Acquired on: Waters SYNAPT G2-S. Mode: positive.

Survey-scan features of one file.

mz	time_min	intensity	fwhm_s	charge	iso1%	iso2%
139.123	14.00	2.4e2	3	-	-	-
388.199	14.00	2.6e2	3	-	-	-
351.240	14.01	2.9e2	3	-	-	-
465.256	14.02	3.9e2	1	-	-	-
325.698	14.02	2.4e2	2	-	-	-
545.301	14.02	3.3e2	2	-	-	-
336.231	14.02	2.9e2	1	-	-	-
436.251	14.02	2.7e2	2	-	-	-
213.160	14.02	2.4e2	1	-	-	-
423.249	14.02	2.4e2	2	-	-	-
508.325	14.03	2.7e2	1	1	38	-
564.331	14.03	2.6e2	3	-	-	-
550.310	14.04	2.9e2	1	-	-	-
255.169	14.04	2.5e2	2	-	-	-
477.186	14.04	2.6e2	1	-	-	-
254.665	14.04	4.1e2	12	-	-	-
564.321	14.04	3.6e2	4	-	-	-
449.231	14.05	4.1e2	4	-	-	-
216.069	14.05	3.1e2	1	-	-	-
352.199	14.05	2.6e2	1	-	-	-
563.325	14.05	3.4e2	2	-	-	-
396.252	14.05	2.9e2	1	-	-	-
325.193	14.05	2.5e2	1	-	-	-
416.221	14.05	2.5e2	6	-	-	-
518.292	14.05	2.5e2	1	-	-	-
407.226	14.05	3.4e2	1	-	-	-
433.212	14.05	3.0e2	2	-	-	-
520.321	14.06	4.0e2	2	-	-	-
490.263	14.06	2.9e2	3	-	-	-
562.304	14.06	3.8e2	2	-	-	-
550.319	14.06	3.0e2	3	-	-	-
461.230	14.06	2.9e2	2	-	-	-
508.328	14.06	2.7e2	1	-	-	-
476.280	14.06	4.3e2	2	-	-	-
444.250	14.07	3.1e2	1	-	-	-
536.300	14.07	2.4e2	3	-	-	-
545.305	14.07	4.7e2	3	-	-	-
436.257	14.07	3.2e2	1	-	-	-
425.214	14.07	2.6e2	3	-	-	-
490.270	14.07	2.6e2	2	-	-	-
303.070	14.08	4.6e2	12	-	-	-
517.307	14.08	3.7e2	3	-	-	-
621.303	14.08	2.5e2	6	1	49	-
325.196	14.08	4.7e2	2	-	-	-
480.268	14.08	3.8e2	8	-	-	-
476.243	14.08	3.1e2	4	-	-	-
472.279	14.09	2.9e2	3	-	-	-
423.253	14.10	2.9e2	2	-	-	-
503.290	14.10	4.8e2	4	-	-	-
444.253	14.11	3.2e2	6	-	-	-
431.238	14.11	2.9e2	5	-	-	-
351.238	14.11	2.7e2	9	-	-	-
388.175	14.11	4.5e2	4	-	-	-
461.232	14.11	3.5e2	6	-	-	-
486.279	14.14	3.6e2	4	-	-	-
434.264	14.14	3.2e2	4	-	-	-
413.312	14.14	2.4e2	3	-	-	-
311.194	14.14	2.4e2	4	-	-	-
465.256	14.17	4.0e2	2	-	-	-
448.254	14.17	3.0e2	2	-	-	-
425.213	14.17	3.0e2	6	-	-	-
418.188	14.17	2.8e2	3	-	-	-
533.290	14.17	2.6e2	2	-	-	-
294.693	14.17	2.5e2	2	-	-	-
451.248	14.18	3.5e2	7	-	-	-
465.245	14.18	2.9e2	3	-	-	-
396.250	14.18	3.6e2	2	-	-	-
536.300	14.18	2.9e2	2	-	-	-
191.147	14.18	2.5e2	8	-	-	-
389.185	14.18	3.2e2	6	-	-	-
508.322	14.18	3.1e2	9	1	22	-
490.265	14.19	4.1e2	3	-	-	-
530.290	14.19	3.5e2	3	-	-	-
310.694	14.19	3.2e2	1	-	-	-
69.034	14.19	3.0e2	4	-	-	-
298.108	14.19	2.7e2	6	-	-	-
490.273	14.19	3.0e2	4	-	-	-
530.291	14.19	3.4e2	5	-	-	-
548.308	14.20	2.5e2	2	-	-	-
545.299	14.20	2.5e2	2	1	57	-
389.213	14.20	2.5e2	4	-	-	-
588.378	14.20	3.0e2	2	-	-	-
407.259	14.20	2.6e2	3	-	-	-
372.204	14.21	2.9e2	2	-	-	-
423.299	14.21	2.5e2	3	-	-	-
317.699	14.21	4.9e2	1	-	-	-
548.300	14.21	3.4e2	2	-	-	-
418.190	14.21	2.7e2	1	-	-	-
296.694	14.21	2.7e2	2	-	-	-
517.302	14.21	2.7e2	4	-	-	-
665.311	14.21	2.6e2	2	1	59	-
298.112	14.22	2.4e2	3	-	-	-
216.068	14.22	2.4e2	4	-	-	-
621.306	14.23	3.0e2	5	-	-	-
563.308	14.23	3.4e2	1	-	-	-
232.137	14.23	3.4e2	2	-	-	-
436.237	14.23	3.0e2	5	-	-	-
345.709	14.23	2.6e2	2	-	-	-
336.229	14.23	2.5e2	2	-	-	-
279.094	14.24	4.4e2	2	-	-	-
633.390	14.25	4.1e2	12	-	-	-
461.234	14.25	3.0e2	2	-	-	-
238.139	14.25	2.7e2	2	-	-	-
382.291	14.25	4.1e2	7	1	31	-
139.124	14.26	2.5e2	1	-	-	-
396.250	14.27	2.7e2	2	-	-	-
476.280	14.27	3.0e2	1	-	-	-
433.207	14.27	2.8e2	5	-	-	-
557.300	14.27	2.5e2	8	-	-	-
407.222	14.27	4.5e2	2	-	-	-
431.223	14.27	3.0e2	2	-	-	-
465.245	14.27	2.9e2	8	1	48	-
324.228	14.28	2.5e2	4	-	-	-
435.228	14.29	4.1e2	2	-	-	-
480.269	14.29	3.7e2	6	-	-	-
560.297	14.30	3.3e2	2	-	-	-
389.209	14.30	3.1e2	4	-	-	-
431.239	14.30	2.5e2	4	-	-	-
651.297	14.30	2.6e2	12	-	-	-
500.285	14.31	3.3e2	2	-	-	-
232.637	14.31	3.5e2	2	-	-	-
435.257	14.31	3.3e2	2	-	-	-
565.362	14.31	3.2e2	5	-	-	-
325.214	14.31	2.6e2	4	-	-	-
396.251	14.32	3.9e2	8	-	-	-
465.258	14.32	4.6e2	1	-	-	-
530.284	14.32	3.9e2	4	-	-	-
423.297	14.32	3.3e2	4	-	-	-
340.226	14.32	2.9e2	2	-	-	-
311.196	14.33	3.2e2	2	-	-	-
500.298	14.33	2.7e2	2	-	-	-
339.228	14.33	2.6e2	4	-	-	-
472.288	14.33	4.9e2	3	-	-	-
436.244	14.33	3.1e2	4	-	-	-
517.309	14.33	2.6e2	2	-	-	-
407.258	14.33	2.4e2	9	-	-	-
591.377	14.33	2.4e2	9	-	-	-
279.171	14.33	2.4e2	4	-	-	-
237.638	14.34	4.5e2	2	-	-	-
279.095	14.34	3.6e2	5	-	-	-
372.206	14.34	2.5e2	4	-	-	-
490.269	14.37	4.0e2	5	-	-	-
564.329	14.37	4.0e2	3	-	-	-
517.303	14.38	3.4e2	4	-	-	-
465.252	14.38	3.1e2	4	-	-	-
396.247	14.38	2.6e2	1	-	-	-
318.198	14.38	2.4e2	6	-	-	-
560.292	14.38	3.9e2	1	-	-	-
449.231	14.38	3.0e2	4	-	-	-
557.301	14.39	4.2e2	2	-	-	-
545.296	14.39	2.5e2	1	-	-	-
336.229	14.39	2.4e2	1	-	-	-
292.203	14.39	2.6e2	1	-	-	-
436.238	14.40	2.4e2	1	-	-	-
476.254	14.40	3.9e2	1	-	-	-
533.292	14.40	3.4e2	1	-	-	-
451.246	14.40	3.3e2	5	1	41	-
382.254	14.40	2.7e2	2	-	-	-
530.287	14.40	4.4e2	4	1	38	-
229.053	14.40	3.0e2	2	-	-	-
295.192	14.41	2.9e2	3	-	-	-
340.225	14.41	2.5e2	2	-	-	-
633.395	14.41	4.6e2	6	-	-	-
431.221	14.41	3.9e2	7	-	-	-
436.260	14.41	2.8e2	1	-	-	-
403.257	14.41	3.1e2	3	-	-	-
623.301	14.41	2.9e2	2	-	-	-
629.360	14.42	2.5e2	1	-	-	-
418.240	14.42	3.6e2	2	-	-	-
500.291	14.42	3.3e2	2	-	-	-
261.164	14.43	3.1e2	2	-	-	-
665.314	14.44	3.3e2	3	-	-	-
503.293	14.44	3.5e2	1	-	-	-
311.198	14.44	2.4e2	3	-	-	-
436.244	14.44	3.0e2	3	-	-	-
540.246	14.44	2.7e2	3	1	53	-
225.160	14.45	2.8e2	2	-	-	-
279.170	14.45	2.7e2	3	-	-	-
490.265	14.46	4.7e2	5	-	-	-
418.237	14.46	3.2e2	4	-	-	-
369.286	14.46	3.2e2	9	-	-	-
500.282	14.47	3.4e2	5	-	-	-
310.691	14.47	2.8e2	2	-	-	-
309.698	14.47	2.5e2	3	-	-	-
255.166	14.47	2.7e2	4	-	-	-
550.320	14.47	4.7e2	3	-	-	-
389.178	14.47	3.0e2	2	-	-	-
560.303	14.48	3.5e2	4	-	-	-
351.240	14.48	3.4e2	1	-	-	-
170.129	14.48	2.8e2	3	-	-	-
540.243	14.48	2.6e2	2	-	-	-
465.253	14.48	2.4e2	3	-	-	-
633.385	14.48	4.3e2	4	-	-	-
396.251	14.48	3.7e2	3	-	-	-
432.211	14.48	4.9e2	2	-	-	-
609.391	14.48	2.6e2	3	-	-	-
382.293	14.49	4.2e2	2	-	-	-
191.147	14.49	2.7e2	2	-	-	-
563.324	14.50	3.2e2	3	-	-	-
313.213	14.50	2.9e2	2	-	-	-
